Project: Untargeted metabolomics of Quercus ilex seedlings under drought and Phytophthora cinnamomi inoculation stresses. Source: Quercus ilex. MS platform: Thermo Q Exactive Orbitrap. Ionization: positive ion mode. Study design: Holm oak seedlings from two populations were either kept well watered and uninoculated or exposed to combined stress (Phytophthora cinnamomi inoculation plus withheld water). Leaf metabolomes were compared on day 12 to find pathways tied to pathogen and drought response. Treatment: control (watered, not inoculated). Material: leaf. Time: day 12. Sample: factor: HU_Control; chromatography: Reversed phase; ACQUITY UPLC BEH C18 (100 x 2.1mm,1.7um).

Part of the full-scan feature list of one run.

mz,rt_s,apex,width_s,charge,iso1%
356.1545,199,1.3e6,4,-,-
361.1100,199,4.5e6,4,1,15
227.1249,199,1.6e6,4,1,12
867.2119,200,9.8e6,3,1,48
178.1335,200,2.8e6,4,1,9
144.0806,200,5.4e6,3,1,11
87.0803,200,4.5e6,37,-,-
333.1151,202,4.8e6,4,1,14
251.0886,202,4.5e6,4,1,13
328.1597,202,1.8e6,4,1,13
243.0860,203,3.0e6,4,1,11
311.1597,203,2.3e6,5,1,17
391.1017,204,1.9e6,4,1,23
134.9962,204,3.0e6,6,-,-
307.1681,204,1.5e6,3,1,12
129.0544,205,4.1e6,12,-,-
377.1412,205,2.3e6,3,1,14
437.1435,205,2.3e6,4,1,22
275.0909,205,2.2e6,4,1,17
429.2088,205,1.4e6,3,1,22
209.1533,205,1.4e6,4,1,14
116.9857,206,8.3e6,45,-,-
102.9700,206,1.6e6,9,-,-
136.0731,206,5.2e6,3,1,6
149.0119,206,4.1e6,28,-,-
134.9962,206,3.2e6,4,-,-
495.1675,206,2.5e6,4,1,19
427.1204,206,2.1e6,4,1,17
302.1229,207,8.2e6,5,1,14
593.1280,207,1.9e6,4,1,35
406.1335,207,1.5e6,4,1,17
136.0213,207,1.3e6,180,-,-
139.0386,207,8.9e6,1,-,-
867.2115,207,3.8e6,4,1,52
374.1438,207,2.1e6,3,1,20
211.0572,207,1.9e6,3,1,11
402.1540,208,2.6e6,3,1,31
281.0989,208,2.3e6,3,-,-
347.1807,208,1.6e6,3,1,22
324.1049,208,4.7e6,5,1,17
102.0911,208,1.6e6,2,-,-
408.0495,208,1.6e6,5,1,21
98.9839,209,8.5e6,2,-,-
121.0645,209,2.2e6,5,1,13
411.0889,209,2.1e6,5,1,20
548.2119,209,1.5e6,3,1,34
375.0376,209,1.3e6,5,-,-
314.0711,209,4.8e6,4,-,-
634.0753,209,2.2e6,4,1,35
119.0488,209,1.9e6,2,-,-
307.1672,209,1.3e6,3,-,-
273.0753,209,4.8e6,4,1,17
455.0982,209,2.4e6,4,2,52
102.0911,209,1.7e6,2,-,-
207.0648,210,1.4e6,4,-,-
347.1305,210,1.3e6,3,-,-
127.0751,210,1.3e6,2,-,-
213.1117,210,9.9e6,3,1,12
258.1695,210,5.1e6,3,1,19
72.7703,210,2.7e6,4,-,-
674.2220,210,2.1e6,4,-,-
383.0941,210,2.0e6,3,1,22
151.0386,210,1.7e6,4,1,11
503.1906,210,1.5e6,3,1,30
427.1012,210,1.5e6,3,1,25
419.1513,210,1.4e6,3,-,-
579.1486,210,8.8e6,3,1,32
165.0542,210,7.4e6,5,1,9
354.1172,210,1.7e6,3,-,-
391.0104,210,1.6e6,4,1,24
507.1677,210,1.5e6,4,-,-
603.1459,210,1.4e6,3,1,47
153.0543,211,6.5e6,5,-,-
132.9580,211,2.0e6,174,-,-
290.0733,211,6.5e6,4,-,-
111.0438,211,2.6e6,64,-,-
391.1567,211,2.5e6,4,-,-
629.1854,211,5.2e6,3,1,38
119.0489,211,3.5e6,3,1,12
156.1016,211,1.7e6,3,-,-
384.1644,212,8.3e6,3,1,18
91.0387,212,2.1e6,167,-,-
212.1277,212,2.4e6,3,1,13
227.1248,212,2.3e6,3,1,12
346.1851,212,1.8e6,3,1,18
465.1569,212,8.4e6,3,1,20
116.9856,212,8.2e6,3,-,-
179.0699,213,1.1e7,3,1,12
318.1542,213,4.0e6,3,1,16
323.1095,213,3.1e6,3,1,17
285.0939,213,1.7e6,3,1,12
453.1383,213,1.4e6,3,1,18
467.1176,213,1.4e6,3,1,25
356.1332,213,1.3e6,3,1,17
305.0649,213,2.8e6,3,1,15
261.1304,213,2.7e6,4,1,11
137.0707,213,2.5e6,3,-,-
331.1017,213,2.1e6,3,1,14
137.0594,213,3.5e6,7,-,-
239.1484,213,1.5e6,4,1,11
